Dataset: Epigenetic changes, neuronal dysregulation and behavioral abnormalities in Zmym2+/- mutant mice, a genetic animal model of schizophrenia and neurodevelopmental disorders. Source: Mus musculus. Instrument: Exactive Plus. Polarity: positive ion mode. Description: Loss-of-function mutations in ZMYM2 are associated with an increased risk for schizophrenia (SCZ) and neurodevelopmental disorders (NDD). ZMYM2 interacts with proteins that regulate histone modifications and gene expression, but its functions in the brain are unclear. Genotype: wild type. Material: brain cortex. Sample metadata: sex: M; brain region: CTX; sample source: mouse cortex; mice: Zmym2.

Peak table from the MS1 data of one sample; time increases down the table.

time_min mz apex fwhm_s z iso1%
10.03 470.421 1.2e5 15 - -
10.03 848.273 8.1e4 3 1 71
10.04 618.620 1.3e5 3 1 46
10.04 666.641 1.0e5 3 - -
10.04 939.288 7.7e4 2 - -
10.04 840.647 1.8e5 4 1 65
10.04 862.704 1.3e5 4 - -
10.05 636.630 4.2e5 4 1 52
10.05 658.612 3.7e5 3 1 52
10.05 938.288 7.5e4 3 - -
10.06 860.697 7.5e5 4 1 62
10.06 850.678 4.4e5 4 1 44
10.06 685.414 3.1e5 3 1 52
10.06 669.442 1.9e5 3 - -
10.06 603.534 1.4e5 3 - -
10.06 821.647 2.6e5 4 1 62
10.06 688.623 1.6e5 3 - -
10.06 587.547 1.2e5 22 - -
10.07 583.567 2.3e5 3 1 38
10.07 591.497 1.3e5 8 - -
10.07 842.709 7.1e5 4 1 62
10.07 605.550 3.6e5 3 1 42
10.07 586.542 2.2e5 21 - -
10.07 880.666 1.3e5 3 1 52
10.07 614.610 1.1e5 3 1 47
10.08 824.699 2.2e5 4 1 50
10.09 607.567 6.2e5 5 1 40
10.09 806.606 3.0e5 5 1 51
10.09 828.588 1.6e5 4 - -
10.10 656.620 3.9e5 6 1 48
10.10 649.567 1.8e5 6 - -
10.10 787.640 1.1e5 5 - -
10.10 837.645 1.7e5 3 1 50
10.11 643.608 4.5e5 6 1 21
10.11 663.534 2.7e5 6 - -
10.12 569.435 1.3e5 118 - -
10.12 746.607 7.5e4 5 - -
10.13 664.537 1.3e5 6 1 38
10.14 880.680 1.2e5 3 - -
10.14 894.670 1.1e5 3 1 66
10.14 510.526 8.9e4 5 - -
10.14 852.668 2.4e5 3 1 47
10.15 367.322 1.9e5 5 - -
10.15 553.461 2.9e5 110 - -
10.15 922.662 1.1e5 3 1 51
10.15 687.555 8.8e4 8 - -
10.15 639.613 8.2e4 5 - -
10.15 496.510 2.6e5 6 1 39
10.15 501.466 2.0e5 6 1 32
10.15 803.638 1.9e5 4 - -
10.15 682.600 1.7e5 7 1 41
10.16 841.718 1.8e5 5 - -
10.16 480.487 8.9e4 4 - -
10.16 624.594 3.0e5 4 1 40
10.16 638.610 2.1e5 4 - -
10.16 863.661 1.3e5 8 - -
10.16 389.306 9.4e4 3 - -
10.17 268.301 1.1e5 3 - -
10.17 339.290 3.5e5 4 1 25
10.17 802.634 2.8e5 5 - -
10.17 645.524 1.5e5 4 1 46
10.17 688.625 1.1e5 4 1 43
10.17 610.587 1.0e5 5 - -
10.18 679.566 4.7e5 3 1 41
10.18 674.610 2.4e5 3 1 41
10.18 868.607 2.4e5 4 1 46
10.18 951.642 2.4e5 4 1 56
10.18 479.484 2.2e5 6 - -
10.18 934.651 1.2e5 4 1 65
10.18 626.610 1.0e5 5 1 50
10.18 791.639 9.9e4 5 - -
10.18 591.573 7.5e4 5 - -
10.19 609.584 2.3e5 5 - -
10.19 640.625 1.3e5 5 1 52
10.19 695.538 1.0e5 3 - -
10.19 631.566 5.0e5 5 1 48
10.19 810.641 1.6e5 4 - -
10.19 772.624 1.4e5 6 - -
10.19 890.588 1.0e5 4 1 57
10.19 723.593 8.2e4 3 - -
10.20 786.684 1.2e5 6 - -
10.20 852.688 1.2e5 5 1 52
10.21 826.715 3.4e5 4 1 62
10.21 681.580 1.3e5 4 - -
10.21 811.644 9.0e4 5 - -
10.21 864.662 8.9e4 4 - -
10.21 682.636 1.4e5 5 - -
10.21 598.579 9.8e4 4 1 44
10.21 690.554 9.2e4 4 - -
10.22 668.621 5.5e5 5 1 51
10.22 414.271 9.9e4 5 - -
10.22 589.517 1.7e5 5 1 48
10.22 554.464 1.1e5 33 - -
10.22 822.684 9.6e4 5 1 61
10.23 892.679 3.5e5 4 1 51
10.23 828.649 1.3e5 5 - -
10.23 683.639 8.7e4 4 - -
10.23 977.656 7.6e4 4 1 76
10.23 872.640 3.0e5 5 - -
10.23 584.563 2.6e5 5 1 39
10.23 689.549 1.6e5 5 - -
10.24 829.653 9.2e4 6 - -
10.24 655.565 3.4e5 4 1 29
10.24 688.601 1.6e5 3 - -
10.25 632.636 2.9e5 3 1 47
10.25 873.644 1.7e5 5 - -
10.25 832.681 1.1e5 4 - -
10.26 689.605 7.5e4 3 - -
10.27 522.526 3.6e5 5 1 35
10.27 856.726 3.4e5 6 - -
10.27 527.481 1.7e5 6 1 39
10.27 505.499 1.2e5 6 1 41
10.28 857.729 1.8e5 6 1 34
10.28 817.718 3.1e5 4 1 54
10.28 605.513 2.0e5 9 - -
10.28 817.656 1.1e5 8 - -
10.29 600.558 3.6e5 9 1 46
10.29 621.488 7.9e4 8 - -
10.30 782.606 1.9e5 3 1 64
10.30 804.587 9.3e4 3 1 45
10.30 606.516 9.5e4 8 - -
10.31 689.571 6.1e5 6 1 43
10.31 762.635 2.0e5 4 1 39
10.31 699.633 1.1e5 5 - -
10.31 686.442 8.8e4 17 - -
10.32 698.631 2.4e5 7 - -
10.32 694.636 1.8e5 4 1 52
10.32 705.546 1.7e5 6 1 53
10.32 626.574 1.0e5 10 1 45
10.33 699.592 3.4e5 4 1 48
10.33 916.677 7.5e4 3 1 63
10.33 894.697 7.4e5 3 1 60
10.33 804.686 2.7e5 4 1 52
10.33 850.714 7.5e4 4 1 51
10.34 515.481 1.7e5 7 - -
10.34 511.530 8.5e4 7 - -
10.36 652.662 1.3e5 5 - -
10.36 561.362 1.1e5 5 - -
10.36 510.526 2.3e5 8 - -
10.36 830.700 1.9e5 6 - -
10.37 808.622 2.1e5 5 1 49
10.37 493.499 1.6e5 7 1 40
10.37 880.679 1.1e5 4 - -
10.37 830.603 1.1e5 5 1 56
10.37 921.716 9.1e4 4 - -
10.37 524.578 8.7e4 8 - -
10.38 831.705 1.1e5 4 - -
10.38 823.666 3.4e5 3 1 55
10.38 548.539 2.1e5 5 - -
10.38 920.714 1.6e5 3 - -
10.38 553.497 1.1e5 5 - -
10.38 828.687 8.7e4 7 - -
10.38 881.683 8.1e4 4 - -
10.40 549.543 8.6e4 5 - -
10.40 838.715 2.3e5 5 1 59
10.40 862.713 3.9e5 3 1 52
10.40 843.671 1.6e5 5 - -
10.40 840.730 1.6e5 4 1 58
10.41 749.551 1.0e5 3 - -
10.42 758.610 1.0e5 3 1 63
10.42 884.713 8.7e4 5 1 68
10.43 449.155 6.0e5 259 - -
10.43 945.812 2.6e5 4 1 62
10.43 923.830 8.4e4 4 1 77
10.43 744.595 1.5e5 3 1 59
10.43 849.679 1.5e5 3 1 76
10.43 860.641 1.0e5 5 1 53
10.44 896.713 1.3e5 4 1 63
10.45 868.679 9.0e4 3 1 65
10.45 614.574 2.2e5 23 - -
10.45 503.481 1.3e5 5 - -
10.46 812.655 2.9e5 5 1 60
10.46 498.526 8.0e4 4 - -
10.46 536.542 2.3e5 7 - -
10.46 519.515 7.8e4 7 - -
10.47 619.529 1.5e5 11 - -
10.47 856.718 8.0e4 5 1 64
10.47 631.565 7.7e4 3 - -
10.47 541.497 1.4e5 5 - -
10.48 633.581 1.9e5 4 1 46
10.48 611.599 8.6e4 3 - -
10.49 615.578 1.2e5 21 - -
10.49 1022.761 7.9e4 5 1 61
10.49 710.631 8.5e4 12 - -
10.50 865.676 1.3e5 3 1 63
10.50 715.587 8.2e4 9 - -
10.53 978.573 1.2e5 5 3 177
10.53 675.592 1.2e5 5 1 55
10.54 367.322 1.7e5 5 - -
10.54 670.636 8.9e4 5 - -
10.54 652.626 1.7e5 5 1 44
10.54 673.555 1.1e5 3 1 50
10.55 666.641 9.4e4 4 1 48
10.55 657.581 4.9e5 4 1 47
10.56 659.597 4.3e5 4 1 46
10.56 830.664 2.3e5 3 1 68
10.56 637.614 2.1e5 4 1 51
10.56 894.694 7.9e5 4 1 62
10.56 979.672 2.2e5 3 1 60
10.56 369.337 1.6e5 6 - -
